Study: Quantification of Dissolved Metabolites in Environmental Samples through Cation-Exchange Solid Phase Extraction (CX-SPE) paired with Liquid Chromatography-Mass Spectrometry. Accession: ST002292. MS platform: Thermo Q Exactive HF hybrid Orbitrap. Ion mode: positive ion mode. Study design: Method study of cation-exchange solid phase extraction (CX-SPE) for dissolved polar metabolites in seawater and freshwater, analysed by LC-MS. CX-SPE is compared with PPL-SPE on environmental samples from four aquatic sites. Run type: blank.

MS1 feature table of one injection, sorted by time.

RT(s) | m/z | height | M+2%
320 | 506.040 | 1.9e4 | -
321 | 318.301 | 1.7e4 | -
321 | 383.134 | 1.6e4 | -
322 | 255.207 | 2.5e4 | -
322 | 149.014 | 2.1e4 | -
322 | 536.166 | 1.7e4 | -
322 | 136.994 | 1.7e4 | -
323 | 136.076 | 1.9e4 | -
323 | 225.124 | 1.9e4 | -
324 | 86.097 | 2.0e4 | -
324 | 243.134 | 1.6e4 | -
325 | 209.013 | 2.2e4 | -
325 | 393.291 | 2.0e4 | -
325 | 220.170 | 1.9e4 | -
325 | 252.138 | 1.7e4 | -
325 | 111.081 | 1.5e4 | -
326 | 100.040 | 2.8e4 | -
326 | 173.130 | 2.4e4 | -
326 | 147.056 | 2.3e4 | -
326 | 161.096 | 1.8e4 | -
326 | 108.056 | 1.7e4 | -
327 | 116.107 | 8.4e4 | -
327 | 151.092 | 3.4e4 | -
327 | 127.125 | 3.1e4 | -
327 | 352.322 | 1.6e4 | -
328 | 137.071 | 3.2e4 | -
328 | 151.033 | 2.7e4 | -
328 | 436.343 | 2.4e4 | -
328 | 315.218 | 2.3e4 | -
328 | 439.212 | 2.3e4 | -
328 | 355.103 | 2.0e4 | -
328 | 193.159 | 1.9e4 | -
328 | 173.071 | 1.8e4 | -
328 | 416.374 | 1.8e4 | -
328 | 392.192 | 1.8e4 | -
328 | 170.097 | 1.6e4 | -
330 | 115.095 | 1.6e4 | -
331 | 114.055 | 3.0e4 | -
331 | 216.124 | 2.1e4 | -
331 | 184.170 | 1.6e4 | -
332 | 144.102 | 2.1e4 | -
332 | 182.081 | 1.8e4 | -
332 | 318.301 | 1.7e4 | -
332 | 121.076 | 1.7e4 | -
332 | 430.021 | 1.6e4 | -
332 | 163.087 | 1.6e4 | -
332 | 406.057 | 1.5e4 | -
333 | 449.338 | 4.4e4 | -
333 | 403.235 | 3.1e4 | -
333 | 217.108 | 2.1e4 | -
333 | 141.114 | 1.9e4 | -
333 | 82.053 | 1.9e4 | -
333 | 352.048 | 1.6e4 | -
333 | 256.264 | 1.9e4 | -
333 | 149.014 | 1.9e4 | -
333 | 212.165 | 1.6e4 | -
334 | 164.107 | 2.4e4 | -
334 | 154.087 | 2.1e4 | -
334 | 136.994 | 2.0e4 | -
334 | 240.233 | 1.7e4 | -
335 | 663.454 | 2.1e4 | -
335 | 235.108 | 1.7e4 | -
336 | 213.094 | 1.1e5 | -
336 | 152.071 | 1.5e4 | -
337 | 123.081 | 2.7e4 | -
337 | 258.243 | 2.1e4 | -
337 | 382.201 | 2.0e4 | -
337 | 273.147 | 1.8e4 | -
337 | 261.122 | 1.8e4 | -
337 | 331.187 | 1.7e4 | -
337 | 220.170 | 1.6e4 | -
337 | 119.086 | 1.5e4 | -
338 | 163.050 | 6.8e4 | -
338 | 227.184 | 2.4e4 | -
338 | 504.125 | 1.9e4 | -
339 | 189.020 | 1.9e4 | -
339 | 126.055 | 1.5e4 | -
340 | 141.102 | 1.9e4 | -
340 | 167.045 | 1.7e4 | -
341 | 388.255 | 2.1e4 | -
341 | 255.207 | 2.0e4 | -
341 | 344.229 | 1.8e4 | -
342 | 232.062 | 2.8e4 | -
342 | 245.079 | 2.1e4 | -
342 | 227.273 | 2.0e4 | -
342 | 250.942 | 1.9e4 | -
342 | 383.134 | 1.9e4 | -
342 | 113.084 | 1.8e4 | -
342 | 416.216 | 1.7e4 | -
343 | 149.014 | 2.6e4 | -
343 | 297.192 | 1.5e4 | -
344 | 135.102 | 1.7e4 | -
345 | 136.051 | 2.8e4 | -
345 | 132.066 | 2.8e4 | -
345 | 218.211 | 1.9e4 | -
345 | 392.192 | 1.7e4 | -
345 | 493.328 | 1.6e4 | -
346 | 61.062 | 2.2e4 | -
346 | 82.053 | 1.9e4 | -
346 | 90.056 | 1.6e4 | -
347 | 316.176 | 1.9e4 | -
348 | 657.256 | 1.8e4 | -
348 | 304.176 | 1.6e4 | -
348 | 126.078 | 3.3e4 | -
348 | 202.108 | 2.4e4 | -
348 | 110.080 | 2.2e4 | -
348 | 209.013 | 2.2e4 | -
348 | 135.067 | 2.1e4 | -
348 | 368.601 | 1.8e4 | -
348 | 230.118 | 1.7e4 | -
348 | 185.129 | 1.7e4 | -
348 | 228.215 | 1.6e4 | -
349 | 112.062 | 8.0e4 | -
349 | 96.056 | 7.0e4 | -
349 | 120.056 | 4.3e4 | -
349 | 144.081 | 3.1e4 | -
349 | 247.166 | 2.6e4 | -
349 | 277.155 | 2.5e4 | -
349 | 144.928 | 2.4e4 | -
349 | 150.092 | 2.1e4 | -
349 | 95.050 | 2.0e4 | -
350 | 108.045 | 2.5e4 | -
350 | 132.056 | 1.9e4 | -
350 | 163.123 | 1.8e4 | -
350 | 152.118 | 1.7e4 | -
350 | 328.203 | 1.7e4 | -
350 | 94.053 | 1.7e4 | -
350 | 210.185 | 1.6e4 | -
351 | 178.987 | 2.3e4 | -
351 | 105.034 | 1.9e4 | -
351 | 161.096 | 1.8e4 | -
351 | 308.197 | 1.5e4 | -
352 | 179.064 | 2.4e4 | -
352 | 452.322 | 2.2e4 | -
352 | 335.159 | 1.5e4 | -
353 | 345.181 | 2.9e4 | -
353 | 106.066 | 2.6e4 | -
353 | 91.042 | 2.4e4 | -
353 | 163.087 | 2.2e4 | -
353 | 70.041 | 2.0e4 | -
353 | 154.050 | 1.5e4 | -
354 | 68.050 | 3.4e4 | -
354 | 370.187 | 1.9e4 | -
354 | 140.071 | 1.9e4 | -
354 | 383.134 | 1.8e4 | -
354 | 226.211 | 1.8e4 | -
354 | 216.124 | 1.8e4 | -
354 | 85.040 | 1.7e4 | -
354 | 150.128 | 1.7e4 | -
355 | 312.276 | 4.5e4 | -
355 | 84.045 | 2.1e4 | -
355 | 251.223 | 2.1e4 | -
355 | 194.129 | 1.9e4 | -
355 | 233.112 | 1.6e4 | -
355 | 453.191 | 1.6e4 | -
356 | 290.269 | 6.6e4 | -
356 | 198.149 | 2.6e4 | -
356 | 234.186 | 1.9e4 | -
356 | 135.044 | 1.9e4 | -
356 | 436.343 | 1.8e4 | -
356 | 82.946 | 1.7e4 | -
357 | 86.097 | 2.4e4 | -
357 | 288.145 | 2.2e4 | -
357 | 297.050 | 2.1e4 | -
357 | 294.134 | 2.1e4 | -
357 | 392.192 | 1.7e4 | -
357 | 90.056 | 1.6e4 | -
358 | 167.118 | 2.4e4 | -
359 | 154.087 | 2.0e4 | -
360 | 146.118 | 2.6e4 | -
360 | 113.060 | 2.3e4 | -
360 | 240.143 | 1.9e4 | -
360 | 189.020 | 1.9e4 | -
360 | 680.995 | 1.8e4 | -
361 | 188.032 | 3.2e4 | -
361 | 261.122 | 2.3e4 | -
361 | 134.097 | 2.1e4 | -
361 | 141.102 | 2.0e4 | -
361 | 103.095 | 1.8e4 | -
361 | 277.155 | 1.8e4 | -
361 | 226.054 | 1.8e4 | -
362 | 227.269 | 2.1e4 | -
362 | 149.060 | 1.6e4 | -
363 | 140.107 | 2.2e4 | -
363 | 198.113 | 2.0e4 | -
363 | 140.959 | 2.0e4 | -
363 | 289.176 | 1.8e4 | -
363 | 410.375 | 1.7e4 | -
363 | 105.070 | 1.5e4 | -
364 | 166.050 | 4.7e4 | -
364 | 294.952 | 4.2e4 | -
364 | 148.040 | 2.9e4 | -
364 | 352.048 | 2.6e4 | -
364 | 369.101 | 2.4e4 | -
364 | 680.481 | 2.4e4 | -
364 | 138.055 | 2.2e4 | -
364 | 212.901 | 1.9e4 | -
364 | 406.057 | 1.7e4 | -
364 | 152.071 | 1.6e4 | -
365 | 84.045 | 1.9e4 | -
